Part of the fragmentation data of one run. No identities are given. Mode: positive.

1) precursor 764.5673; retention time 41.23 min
[
623.638 = 9999
184.056 = 2995
404.345 = 1463
339.341 = 900
746.644 = 498
]

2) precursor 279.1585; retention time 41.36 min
[
205.044 = 9999
149.003 = 3896
166.939 = 2607
261.290 = 1202
262.216 = 643
192.208 = 457
]

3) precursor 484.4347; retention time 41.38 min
[
425.428 = 9999
426.449 = 2407
467.426 = 1969
424.674 = 873
466.422 = 751
448.481 = 412
]

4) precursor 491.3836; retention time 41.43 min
[
473.545 = 9999
474.288 = 5126
461.376 = 2276
427.973 = 1578
433.289 = 1472
455.307 = 1280
406.464 = 1258
379.238 = 1108
280.268 = 1010
369.297 = 835
323.159 = 823
347.378 = 765
482.526 = 699
291.041 = 680
307.364 = 674
475.931 = 665
209.115 = 651
321.319 = 648
327.660 = 640
267.293 = 579
359.181 = 532
432.311 = 530
]

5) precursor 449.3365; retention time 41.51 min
[
431.504 = 9999
389.250 = 3296
432.462 = 2912
319.261 = 2148
419.001 = 2104
309.236 = 1532
392.335 = 1482
361.379 = 1345
351.299 = 1213
175.171 = 1093
142.131 = 1061
407.313 = 961
307.249 = 919
249.247 = 897
408.248 = 798
399.703 = 779
403.306 = 736
417.484 = 727
413.353 = 695
327.190 = 657
414.392 = 655
393.259 = 631
]

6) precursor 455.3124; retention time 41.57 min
[
315.197 = 9999
395.379 = 7049
329.367 = 5237
397.433 = 4627
438.533 = 2262
174.990 = 1910
316.259 = 1140
381.373 = 1124
413.473 = 1045
393.429 = 993
446.981 = 938
371.273 = 873
445.944 = 859
410.423 = 810
301.273 = 728
237.294 = 713
330.214 = 701
345.211 = 607
283.295 = 544
401.822 = 531
419.498 = 503
171.073 = 473
]

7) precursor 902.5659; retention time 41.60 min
[
842.693 = 9999
817.654 = 8944
884.745 = 6425
717.783 = 5825
815.592 = 4174
859.790 = 3554
885.522 = 3459
787.690 = 2585
287.056 = 2265
841.740 = 2195
867.002 = 2157
672.883 = 2014
642.440 = 1980
470.380 = 1966
701.690 = 1828
750.676 = 1819
871.197 = 1761
665.635 = 1686
852.645 = 1664
893.299 = 1603
887.159 = 1594
623.574 = 1562
]

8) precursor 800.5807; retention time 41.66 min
[
782.701 = 9999
184.001 = 5429
741.581 = 1741
659.654 = 1676
641.734 = 658
783.739 = 618
742.679 = 531
]

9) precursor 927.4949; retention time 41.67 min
[
286.990 = 9999
927.497 = 4372
765.433 = 1129
305.001 = 407
]

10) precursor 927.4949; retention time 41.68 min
[
287.001 = 9999
765.608 = 2780
671.371 = 1088
663.638 = 1010
909.758 = 525
853.637 = 523
]

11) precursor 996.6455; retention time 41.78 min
[
978.808 = 9999
492.689 = 4521
816.773 = 1970
647.726 = 1232
623.672 = 1155
936.560 = 1088
937.752 = 1088
938.663 = 1077
912.102 = 1053
927.506 = 1036
586.554 = 1022
907.672 = 989
779.772 = 964
390.069 = 923
748.590 = 870
932.957 = 838
613.255 = 821
875.679 = 796
507.377 = 776
262.210 = 674
734.334 = 622
203.254 = 594
]

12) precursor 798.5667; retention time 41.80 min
[
780.707 = 9999
739.599 = 4926
184.037 = 1788
657.649 = 1240
615.683 = 759
740.671 = 475
459.327 = 425
]

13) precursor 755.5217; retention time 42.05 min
[
737.707 = 9999
337.403 = 8163
681.662 = 4931
339.402 = 3176
663.650 = 1996
614.696 = 1634
183.997 = 1554
601.688 = 867
569.629 = 850
419.434 = 743
712.737 = 541
493.469 = 501
696.739 = 494
527.585 = 465
517.543 = 446
]

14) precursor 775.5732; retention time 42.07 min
[
183.992 = 9999
757.681 = 3313
185.039 = 1315
634.672 = 640
717.485 = 579
340.370 = 508
339.351 = 422
]

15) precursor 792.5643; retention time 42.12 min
[
774.680 = 9999
184.041 = 4072
758.707 = 3000
607.691 = 2851
651.653 = 2702
733.599 = 1401
749.360 = 741
734.547 = 673
760.675 = 556
406.316 = 511
605.555 = 507
773.837 = 494
526.380 = 471
606.760 = 460
408.321 = 421
610.644 = 419
]

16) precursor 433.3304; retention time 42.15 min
[
289.127 = 9999
275.105 = 9887
141.049 = 8935
127.037 = 7939
85.052 = 4731
307.248 = 2971
293.154 = 2934
99.042 = 2090
148.952 = 1608
167.002 = 456
]

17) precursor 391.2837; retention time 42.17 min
[
148.925 = 9999
279.111 = 8075
166.951 = 2737
113.040 = 2644
71.081 = 1062
261.074 = 942
]

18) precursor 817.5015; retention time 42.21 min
[
461.224 = 9999
463.276 = 9638
743.512 = 6752
479.264 = 1886
481.314 = 1735
799.531 = 1534
464.268 = 893
462.313 = 801
480.283 = 426
761.556 = 410
]

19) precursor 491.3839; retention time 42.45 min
[
417.479 = 9999
474.581 = 8383
455.396 = 8027
431.400 = 6464
367.330 = 4643
433.479 = 4221
449.357 = 3952
323.205 = 3840
273.174 = 3530
205.124 = 3393
396.262 = 3393
330.181 = 3300
349.415 = 3037
109.070 = 2978
341.203 = 2514
446.541 = 2147
372.182 = 2051
394.171 = 1903
403.211 = 1861
459.673 = 1813
271.106 = 1727
445.457 = 1645
]

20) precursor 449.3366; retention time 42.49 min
[
431.447 = 9999
432.495 = 1428
389.356 = 1365
309.240 = 1095
441.359 = 1057
403.376 = 1019
367.244 = 987
287.177 = 911
405.325 = 908
421.507 = 790
182.992 = 782
379.366 = 716
407.313 = 625
291.265 = 623
359.222 = 584
423.132 = 584
391.411 = 559
148.955 = 549
369.420 = 532
263.325 = 462
417.507 = 451
307.271 = 449
]

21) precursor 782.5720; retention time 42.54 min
[
764.714 = 9999
641.590 = 4211
184.034 = 1146
723.689 = 1114
542.471 = 796
]

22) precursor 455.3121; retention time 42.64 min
[
315.261 = 9999
437.413 = 8139
438.439 = 6099
329.303 = 5326
397.431 = 2773
174.990 = 2529
395.298 = 2060
267.291 = 1692
396.353 = 1667
379.386 = 1059
409.459 = 1025
187.177 = 967
189.008 = 887
297.120 = 848
180.985 = 841
384.310 = 826
214.960 = 794
284.236 = 782
351.229 = 773
313.332 = 762
283.319 = 734
210.001 = 715
]

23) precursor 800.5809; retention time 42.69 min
[
184.038 = 9999
782.705 = 8280
659.663 = 1701
764.633 = 1085
641.784 = 868
642.635 = 730
]

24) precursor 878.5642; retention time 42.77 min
[
286.999 = 9999
860.889 = 6860
819.735 = 2479
824.764 = 2335
810.203 = 1942
618.862 = 1644
780.870 = 1103
629.621 = 1035
766.695 = 1016
820.849 = 981
623.801 = 900
313.389 = 802
573.694 = 763
533.131 = 740
603.695 = 731
580.612 = 728
727.711 = 698
615.685 = 687
792.794 = 682
846.770 = 636
572.371 = 617
801.394 = 612
]

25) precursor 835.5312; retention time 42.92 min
[
650.666 = 9999
817.763 = 4938
575.737 = 2588
649.838 = 1175
555.462 = 834
184.079 = 818
435.680 = 404
]

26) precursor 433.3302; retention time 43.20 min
[
275.096 = 9999
289.122 = 9594
141.039 = 7236
127.061 = 6244
85.043 = 3808
148.988 = 2075
307.277 = 1959
99.035 = 1911
293.183 = 1866
415.452 = 570
]

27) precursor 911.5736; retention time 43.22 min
[
651.741 = 9999
894.821 = 2824
576.712 = 2265
893.832 = 2043
649.736 = 2032
879.736 = 1655
615.728 = 1476
650.865 = 1245
837.486 = 1189
892.766 = 1063
802.780 = 1034
670.634 = 935
869.772 = 802
446.376 = 724
826.666 = 668
751.659 = 660
639.633 = 623
610.353 = 616
794.787 = 568
851.798 = 566
891.113 = 563
770.891 = 540
]

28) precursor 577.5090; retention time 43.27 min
[
320.264 = 9999
264.198 = 7815
263.210 = 6867
319.256 = 5147
240.293 = 4426
239.206 = 3937
265.215 = 3834
559.527 = 2568
520.647 = 2503
321.327 = 2380
246.277 = 2134
175.165 = 2071
245.282 = 1814
163.034 = 1641
137.085 = 1574
122.996 = 1315
221.183 = 1297
151.096 = 1218
161.073 = 1181
501.688 = 1174
247.209 = 1129
203.095 = 1113
]

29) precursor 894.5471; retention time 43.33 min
[
651.627 = 9999
782.652 = 1859
367.291 = 1269
749.663 = 964
341.329 = 849
311.315 = 671
293.271 = 657
796.810 = 527
]

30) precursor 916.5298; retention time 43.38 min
[
266.004 = 9999
168.027 = 3252
673.516 = 1791
651.534 = 1664
120.966 = 1139
]

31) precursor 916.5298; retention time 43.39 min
[
673.592 = 9999
265.896 = 8744
651.610 = 8720
771.589 = 5703
588.387 = 2057
818.682 = 1892
606.359 = 537
884.510 = 482
632.399 = 471
]

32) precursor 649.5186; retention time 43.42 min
[
632.653 = 9999
339.293 = 3772
631.599 = 2479
591.542 = 1669
614.616 = 1346
185.042 = 1324
455.457 = 1112
197.079 = 820
184.084 = 793
181.112 = 777
363.373 = 760
367.344 = 748
265.193 = 689
173.207 = 679
315.168 = 655
532.334 = 632
201.162 = 622
165.121 = 602
141.118 = 553
313.388 = 531
149.127 = 524
593.261 = 496
]

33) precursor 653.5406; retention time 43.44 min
[
342.343 = 9999
341.327 = 4543
635.545 = 3986
343.384 = 3838
636.564 = 2597
367.330 = 2153
170.030 = 2010
391.334 = 1813
183.095 = 1804
595.494 = 1791
369.366 = 1434
159.178 = 1427
345.417 = 1420
213.121 = 1255
171.104 = 1210
212.140 = 1196
142.931 = 1169
157.152 = 1149
368.345 = 1102
145.041 = 1084
214.074 = 1061
198.105 = 1015
]

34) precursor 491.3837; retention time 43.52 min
[
473.538 = 9999
482.931 = 6347
270.138 = 3337
431.456 = 2353
446.338 = 1819
472.474 = 1546
474.524 = 1305
327.369 = 1273
351.287 = 1205
136.986 = 1183
447.226 = 1119
278.183 = 1055
455.456 = 1033
417.389 = 984
418.508 = 744
393.483 = 742
165.177 = 718
389.294 = 715
459.555 = 672
469.981 = 661
343.251 = 602
445.300 = 555
]

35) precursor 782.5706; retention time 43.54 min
[
764.723 = 9999
184.035 = 3386
641.624 = 2170
544.434 = 1881
723.689 = 541
391.324 = 479
542.442 = 477
]

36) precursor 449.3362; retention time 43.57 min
[
431.493 = 9999
290.268 = 3652
308.305 = 3296
309.280 = 2893
291.251 = 2578
141.090 = 2534
307.317 = 2256
440.061 = 2021
142.113 = 2003
85.119 = 1670
433.180 = 1335
407.482 = 1299
351.389 = 1178
318.361 = 1050
329.261 = 893
168.103 = 818
363.447 = 740
326.030 = 712
259.239 = 684
369.407 = 661
247.298 = 655
207.117 = 638
]

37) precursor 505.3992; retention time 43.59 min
[
487.579 = 9999
497.163 = 9174
486.673 = 5820
474.855 = 3249
284.756 = 2954
459.532 = 2597
489.233 = 2549
387.469 = 1878
396.368 = 1870
446.284 = 1665
405.442 = 1615
464.188 = 1609
461.320 = 1454
175.073 = 1433
283.346 = 1361
425.211 = 1246
436.330 = 1225
364.432 = 1179
431.307 = 1107
213.175 = 1092
415.354 = 1070
445.476 = 1057
]

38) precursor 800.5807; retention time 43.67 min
[
183.956 = 9999
782.641 = 5219
659.554 = 1166
642.531 = 832
741.598 = 427
764.633 = 418
]

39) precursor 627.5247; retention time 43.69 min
[
340.364 = 9999
341.337 = 6025
339.335 = 4445
270.272 = 742
314.380 = 574
271.272 = 539
203.197 = 532
199.178 = 481
370.351 = 461
369.232 = 451
171.143 = 442
]

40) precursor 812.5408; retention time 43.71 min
[
627.722 = 9999
794.696 = 9730
542.384 = 6371
780.660 = 4228
671.546 = 3322
623.656 = 3291
625.433 = 3103
795.654 = 2168
184.052 = 2036
753.646 = 1581
626.657 = 1564
544.481 = 891
754.766 = 891
769.705 = 865
714.574 = 740
762.754 = 721
639.617 = 679
629.056 = 644
184.980 = 605
738.799 = 594
653.671 = 571
794.057 = 538
]

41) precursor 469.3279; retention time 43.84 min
[
329.201 = 9999
452.489 = 4748
451.474 = 3913
409.332 = 2954
330.296 = 1172
170.975 = 1117
460.436 = 690
381.204 = 642
315.356 = 495
296.204 = 476
]

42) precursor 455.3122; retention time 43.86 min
[
437.371 = 9999
397.308 = 3318
438.510 = 3159
315.222 = 2041
341.256 = 1496
259.137 = 1462
329.388 = 1457
174.994 = 1254
396.351 = 1178
395.375 = 1083
405.440 = 884
238.214 = 814
394.740 = 771
355.213 = 564
323.360 = 560
157.115 = 546
255.273 = 543
307.131 = 530
353.295 = 487
237.175 = 470
383.286 = 444
420.378 = 443
]

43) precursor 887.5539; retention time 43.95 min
[
627.639 = 9999
626.688 = 3020
625.680 = 1900
344.322 = 518
869.794 = 516
343.397 = 506
339.336 = 450
624.936 = 420
]

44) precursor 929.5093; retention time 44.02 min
[
286.990 = 9999
929.511 = 4733
767.448 = 1529
305.001 = 484
485.204 = 426
]

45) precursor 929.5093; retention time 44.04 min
[
286.969 = 9999
767.594 = 3357
647.360 = 1141
665.689 = 739
911.755 = 707
768.663 = 528
569.324 = 419
]

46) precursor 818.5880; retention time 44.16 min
[
800.629 = 9999
784.709 = 3264
184.048 = 2724
633.554 = 1515
782.481 = 1172
718.700 = 982
677.833 = 845
646.579 = 834
801.396 = 621
185.027 = 418
]

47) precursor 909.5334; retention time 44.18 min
[
649.581 = 9999
648.609 = 4262
282.996 = 2084
647.592 = 1606
627.634 = 1069
891.772 = 1056
284.038 = 699
626.559 = 689
667.606 = 601
284.967 = 444
]

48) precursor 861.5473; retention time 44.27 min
[
601.629 = 9999
843.706 = 2644
676.642 = 1999
581.472 = 1283
579.457 = 900
339.416 = 537
]

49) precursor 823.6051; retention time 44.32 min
[
340.321 = 9999
823.605 = 3288
623.499 = 3139
184.073 = 2610
284.186 = 1621
123.117 = 1106
202.108 = 978
402.212 = 944
366.337 = 535
283.263 = 516
]

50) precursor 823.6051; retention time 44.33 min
[
623.631 = 9999
340.352 = 7011
705.813 = 1766
284.252 = 1711
723.785 = 1564
402.310 = 1537
283.318 = 968
805.754 = 866
567.541 = 730
649.754 = 562
184.053 = 481
583.548 = 469
764.765 = 442
]

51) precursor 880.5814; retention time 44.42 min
[
862.825 = 9999
822.680 = 8783
184.014 = 6425
784.831 = 6386
820.623 = 4521
262.036 = 4301
793.707 = 4240
848.626 = 4033
709.616 = 3266
854.737 = 2995
821.515 = 2968
708.622 = 2932
621.590 = 2817
575.541 = 2627
842.756 = 2114
846.767 = 1970
625.302 = 1931
862.151 = 1881
636.409 = 1854
786.585 = 1727
844.886 = 1672
570.302 = 1420
]

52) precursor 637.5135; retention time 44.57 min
[
581.243 = 9999
525.178 = 3664
393.089 = 1965
184.072 = 1531
337.023 = 950
314.235 = 553
469.110 = 523
530.502 = 432
544.549 = 414
269.299 = 402
]

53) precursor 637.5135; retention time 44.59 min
[
581.308 = 9999
514.500 = 6503
477.393 = 6191
619.635 = 915
525.257 = 787
561.514 = 547
445.407 = 533
582.405 = 500
]

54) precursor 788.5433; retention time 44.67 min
[
770.610 = 9999
183.983 = 3742
647.624 = 3191
603.721 = 2942
601.628 = 1185
771.700 = 1066
599.604 = 990
729.611 = 967
490.434 = 846
518.435 = 767
602.909 = 602
522.408 = 538
727.755 = 407
756.841 = 402
]

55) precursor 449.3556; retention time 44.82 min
[
309.219 = 9999
141.057 = 8246
142.081 = 7924
290.196 = 7670
308.249 = 7187
291.218 = 6059
143.137 = 2361
289.211 = 2248
307.164 = 1791
100.062 = 1550
150.009 = 861
168.044 = 691
148.990 = 687
313.339 = 665
383.434 = 515
151.009 = 406
]

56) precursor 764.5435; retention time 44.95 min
[
183.960 = 9999
623.630 = 8754
375.352 = 5624
746.743 = 4436
401.300 = 2134
524.468 = 1586
641.622 = 1490
390.394 = 1444
640.688 = 1424
720.745 = 926
364.307 = 706
392.418 = 648
747.670 = 629
721.657 = 615
498.437 = 570
599.867 = 554
404.411 = 546
706.833 = 521
373.309 = 519
480.366 = 492
593.183 = 447
575.689 = 428
]

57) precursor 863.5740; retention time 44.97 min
[
600.679 = 9999
678.771 = 6225
845.778 = 5878
846.739 = 3672
804.715 = 3669
603.759 = 3508
599.715 = 3415
798.604 = 1678
598.274 = 1589
676.783 = 1587
720.864 = 1543
557.381 = 1540
696.949 = 1527
525.364 = 1501
803.884 = 1445
677.726 = 1429
800.715 = 1418
506.273 = 1360
649.643 = 1341
760.507 = 1330
831.831 = 1219
847.728 = 1170
]

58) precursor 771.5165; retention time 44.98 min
[
195.003 = 9999
184.073 = 9857
313.273 = 2218
577.509 = 1938
196.006 = 1601
197.008 = 1234
287.237 = 951
599.497 = 928
185.077 = 883
269.225 = 733
343.262 = 620
]

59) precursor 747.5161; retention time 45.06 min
[
575.644 = 9999
729.647 = 3083
184.086 = 2790
730.600 = 2519
623.616 = 1629
688.564 = 1233
649.680 = 1089
687.444 = 980
313.367 = 841
611.941 = 795
676.546 = 787
606.739 = 709
467.465 = 709
619.468 = 698
517.389 = 671
671.571 = 595
390.327 = 565
689.651 = 511
460.912 = 454
714.291 = 428
364.776 = 417
473.469 = 401
]

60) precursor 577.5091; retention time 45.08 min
[
320.280 = 9999
264.200 = 9369
263.228 = 8509
319.288 = 7564
239.208 = 5804
240.259 = 5366
321.242 = 3121
265.285 = 2762
164.151 = 2518
246.208 = 2324
245.257 = 2301
163.128 = 2090
149.094 = 2068
135.085 = 2053
137.052 = 1828
520.589 = 1683
133.050 = 1641
147.131 = 1612
175.059 = 1573
191.169 = 1447
161.116 = 1414
302.263 = 1351
]

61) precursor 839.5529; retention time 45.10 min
[
654.777 = 9999
544.585 = 9774
698.664 = 9081
821.800 = 7387
543.455 = 5356
184.030 = 3330
807.751 = 3286
626.708 = 3134
545.521 = 2993
803.879 = 2993
576.704 = 2905
796.369 = 2741
288.291 = 2505
653.714 = 2358
575.641 = 2335
779.777 = 2021
625.634 = 1865
824.085 = 1860
500.121 = 1741
697.676 = 1715
797.555 = 1706
721.576 = 1540
]

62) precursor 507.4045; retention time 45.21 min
[
449.450 = 9999
495.510 = 9784
271.044 = 8808
165.793 = 8521
409.420 = 8278
357.346 = 8185
405.402 = 7787
471.508 = 6828
225.005 = 6210
253.086 = 6001
197.078 = 5055
339.400 = 5035
321.362 = 4922
353.291 = 4812
243.042 = 4269
477.145 = 4241
418.257 = 4186
448.412 = 4164
344.329 = 4158
475.554 = 3836
377.251 = 3673
283.118 = 3560
]

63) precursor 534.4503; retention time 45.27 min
[
517.462 = 9999
516.523 = 9140
526.530 = 1492
447.477 = 1404
199.075 = 1225
318.817 = 1189
375.352 = 1140
501.463 = 997
222.184 = 983
470.529 = 931
339.369 = 908
266.194 = 785
131.116 = 732
508.531 = 723
488.400 = 703
493.433 = 666
299.233 = 599
525.361 = 547
498.405 = 539
412.931 = 535
476.529 = 531
227.277 = 530
]

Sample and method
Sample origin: Papio anubis
MS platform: LTQ Orbitrap Velos (Thermo Scientific)
Study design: Study of how moderate maternal nutrient restriction causing intrauterine growth restriction affects fetal baboon cardiac tissue. Lipidomics of fetal heart tissue was done, with fetuses from control-fed or 70% diet-restricted mothers.
Material: fetal cardiac tissue
Data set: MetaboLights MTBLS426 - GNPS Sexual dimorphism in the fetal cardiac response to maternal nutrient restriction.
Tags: Papio anubis
